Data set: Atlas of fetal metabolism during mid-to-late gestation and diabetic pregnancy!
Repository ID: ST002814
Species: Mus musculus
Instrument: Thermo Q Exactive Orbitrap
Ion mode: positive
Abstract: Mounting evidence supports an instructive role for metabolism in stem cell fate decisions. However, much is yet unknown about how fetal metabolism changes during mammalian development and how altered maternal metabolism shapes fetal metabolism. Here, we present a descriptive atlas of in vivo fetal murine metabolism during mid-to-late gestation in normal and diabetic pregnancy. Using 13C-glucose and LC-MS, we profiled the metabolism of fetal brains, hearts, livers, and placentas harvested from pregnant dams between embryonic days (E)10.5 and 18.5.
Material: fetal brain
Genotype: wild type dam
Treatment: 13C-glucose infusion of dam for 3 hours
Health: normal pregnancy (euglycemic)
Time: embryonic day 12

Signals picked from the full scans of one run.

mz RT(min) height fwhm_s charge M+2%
212.1256 16.18 3.6e4 14 - -
122.9698 16.18 4.9e3 34 - -
415.9148 16.18 4.2e3 55 - -
262.1237 16.18 3.9e3 55 - -
378.8995 16.24 2.1e4 213 - -
277.9567 16.24 1.3e4 188 - -
221.0165 16.24 1.2e4 294 - -
541.0420 16.24 5.1e3 48 - -
213.1815 16.24 4.7e3 24 - -
170.1285 16.24 4.3e3 48 - -
116.0020 16.24 4.2e3 38 - -
432.8860 16.30 8.9e3 250 - -
437.8978 16.30 7.9e3 195 - -
545.9976 16.30 7.7e3 206 - -
135.0803 16.30 5.4e3 169 - -
261.9453 16.30 5.3e3 129 - -
138.0703 16.30 4.5e3 66 - -
204.1593 16.30 4.0e3 128 - -
375.9243 16.30 3.9e3 34 - -
173.1363 16.30 3.7e3 35 - -
198.0006 16.36 3.7e4 247 - -
137.9836 16.36 3.4e4 351 - -
256.9826 16.36 9.0e3 216 - -
335.1566 16.36 5.4e3 268 - -
213.0157 16.36 5.0e3 69 - -
299.9557 16.36 4.7e3 51 - -
334.9600 16.36 4.6e3 114 - -
199.0141 16.36 4.6e3 170 - -
367.9104 16.36 4.0e3 80 - -
141.0507 16.41 4.1e4 340 - -
346.9809 16.41 3.5e4 191 - -
370.9810 16.41 1.7e4 247 - -
199.9795 16.41 7.5e3 195 - -
156.0024 16.41 7.1e3 139 - -
223.9795 16.41 5.6e3 188 - -
198.0164 16.41 5.5e3 66 - -
155.9899 16.41 5.4e3 145 - -
459.9059 16.41 4.7e3 41 - -
212.0629 16.47 5.4e4 17 - -
373.9440 16.47 1.7e4 195 - -
275.9774 16.47 8.2e3 206 - -
352.9704 16.47 7.8e3 195 - -
144.0427 16.47 7.4e3 254 - -
258.1189 16.47 6.6e3 52 - -
379.8985 16.47 4.8e3 142 - -
203.9931 16.47 4.6e3 104 - -
300.2010 16.47 4.1e3 59 - -
384.2197 16.47 3.5e3 45 - -
297.9593 16.53 3.5e4 230 - -
274.9933 16.53 3.2e4 213 - -
251.9775 16.53 2.4e4 210 - -
157.0282 16.53 9.8e3 334 - -
311.9440 16.53 9.1e3 250 - -
419.9139 16.53 6.0e3 121 - -
337.9399 16.53 5.8e3 181 - -
167.0466 16.53 5.5e3 190 - -
340.0279 16.53 5.2e3 80 - -
260.9970 16.53 5.0e3 111 - -
167.1469 16.53 4.2e3 51 - -
250.9935 16.59 3.3e4 202 - -
233.9672 16.59 1.4e4 199 - -
216.0476 16.59 1.1e4 209 - -
294.0244 16.59 9.8e3 192 - -
156.9903 16.59 6.0e3 202 - -
200.1641 16.59 5.3e3 121 - -
289.9332 16.59 4.7e3 100 - -
286.2005 16.59 4.5e3 86 - -
274.1754 16.59 4.3e3 55 - -
143.0394 16.76 1.6e5 261 - -
452.8797 16.76 1.4e4 213 - -
325.9597 16.76 5.2e3 164 - -
450.0092 16.76 5.2e3 163 - -
84.0448 16.76 4.2e3 86 - -
178.9858 16.76 4.0e3 42 - -
174.0131 16.76 3.8e3 49 - -
351.9363 16.81 4.2e4 202 - -
173.0166 16.81 1.8e4 181 - -
274.9432 16.81 1.6e4 212 - -
269.0038 16.81 1.3e4 170 - -
403.9366 16.81 8.7e3 192 - -
104.0429 16.81 6.9e3 97 - -
538.8378 16.81 6.3e3 153 - -
347.9804 16.81 5.6e3 185 - -
390.8760 16.81 5.0e3 49 - -
174.1486 16.81 4.8e3 48 - -
196.1175 16.81 4.8e3 107 - -
197.0166 16.87 7.3e4 227 - -
212.1265 16.87 4.1e4 45 - -
199.9956 16.87 1.1e4 181 - -
96.9576 16.87 9.4e3 338 - -
102.0132 16.87 7.7e3 243 - -
180.0025 16.87 6.4e3 153 - -
92.0710 16.87 5.1e3 35 - -
103.0869 16.87 4.7e3 31 - -
508.0017 16.87 4.6e3 48 - -
203.0523 16.87 4.1e3 31 - -
348.9778 16.87 4.0e3 55 - -
279.0923 16.87 3.8e3 21 - -
251.0539 16.93 5.6e3 230 - -
202.1437 16.93 5.6e3 288 - -
321.9121 16.93 5.4e3 195 - -
421.3206 16.93 4.9e3 69 - -
268.1897 16.93 4.1e3 24 - -
212.0108 16.99 5.6e4 21 - -
212.1739 16.99 5.1e4 21 - -
174.0007 16.99 1.8e4 198 - -
212.0498 16.99 1.2e4 28 - -
223.9857 16.99 5.6e3 233 - -
205.1180 16.99 5.0e3 104 - -
232.1175 16.99 4.5e3 104 - -
177.1482 17.05 4.6e3 31 - -
118.0906 17.05 4.5e3 38 - -
142.0517 17.05 4.5e3 42 - -
257.1505 17.10 1.8e4 210 - -
120.0236 17.10 1.4e4 243 - -
300.9220 17.10 1.2e4 184 - -
171.1719 17.10 6.6e3 148 - -
352.9364 17.10 5.7e3 167 - -
375.9019 17.10 4.5e3 49 - -
190.9570 17.10 4.4e3 62 - -
83.0608 17.10 3.7e3 24 - -
212.1155 17.16 1.1e4 100 - -
222.9651 17.16 5.5e3 31 - -
261.9454 17.16 5.1e3 66 - -
100.0396 17.16 4.8e3 49 - -
167.1469 17.16 3.7e3 24 - -
218.9357 17.16 3.6e3 28 - -
123.0071 17.22 4.8e3 52 - -
462.8815 17.22 4.8e3 42 - -
282.9721 17.22 4.5e3 18 - -
476.8505 17.22 4.4e3 49 - -
360.9015 17.22 3.9e3 24 - -
215.9730 17.28 7.0e3 184 - -
271.2260 17.28 4.0e3 31 - -
117.1387 17.28 3.8e3 17 - -
212.0138 17.33 6.1e4 35 - -
212.1741 17.33 5.7e4 44 - -
273.9593 17.33 5.3e4 212 - -
212.0593 17.33 4.9e4 28 - -
219.9824 17.33 3.3e4 208 - -
374.9023 17.33 3.1e4 209 - -
418.8919 17.33 2.7e4 205 1 -
195.9824 17.33 2.6e4 180 - -
438.8392 17.33 8.8e3 142 - -
536.8618 17.33 6.9e3 107 - -
171.0886 17.33 6.2e3 38 - -
356.0049 17.33 5.4e3 66 - -
127.0753 17.33 5.3e3 204 - -
296.9252 17.39 2.9e4 114 - -
212.0687 17.39 8.7e3 72 - -
172.1693 17.39 4.5e3 58 - -
354.0349 17.39 4.2e3 21 - -
196.9665 17.45 8.8e3 198 - -
121.9730 17.45 5.7e3 163 - -
299.9555 17.45 4.1e3 24 - -
212.1290 17.51 5.5e4 55 1 -
340.9148 17.51 2.4e4 79 - -
126.0525 17.51 1.8e4 65 - -
422.8635 17.51 1.6e4 52 - -
202.0682 17.51 1.3e4 267 - -
122.9698 17.51 5.3e3 52 - -
104.0823 17.51 4.6e3 46 - -
129.0909 17.51 4.5e3 38 - -
92.0710 17.51 4.3e3 24 - -
185.1534 17.51 4.0e3 59 - -
458.8846 17.57 7.6e3 45 - -
260.9113 17.57 5.8e3 42 - -
140.9588 17.57 5.4e3 124 - -
162.9287 17.62 3.2e4 222 - -
203.9554 17.62 2.9e4 288 - -
384.9042 17.62 9.9e3 52 - -
178.9683 17.62 8.0e3 134 - -
215.0759 17.62 7.2e3 278 - -
222.9459 17.62 7.2e3 149 - -
244.9326 17.62 5.4e3 76 - -
120.9723 17.69 4.5e4 288 - -
378.8734 17.69 1.1e4 52 - -
218.8950 17.69 9.3e3 62 - -
118.0727 17.69 7.2e3 113 - -
278.9272 17.69 5.3e3 38 - -
240.9180 17.69 4.5e3 48 - -
180.9036 17.69 4.3e3 31 - -
88.0582 17.69 4.0e3 31 - -
186.9437 17.74 8.2e4 52 1 15
212.1777 17.74 5.7e4 31 - -
212.0626 17.74 4.8e4 35 - -
136.9496 17.74 1.5e4 83 - -
212.1215 17.74 9.5e3 20 - -
198.9614 17.74 6.1e3 52 - -
95.0399 17.74 6.1e3 141 - -
252.0481 17.74 6.1e3 264 - -
161.9984 17.74 5.4e3 83 - -
544.8032 17.74 4.3e3 31 - -
200.9504 17.74 4.2e3 21 - -
118.0907 17.74 4.0e3 34 - -
202.9213 17.79 7.1e4 48 - -
164.9298 17.79 3.7e4 58 - -
218.9482 17.79 2.9e4 52 - -
406.8864 17.79 2.0e4 41 - -
362.8966 17.79 2.0e4 44 - -
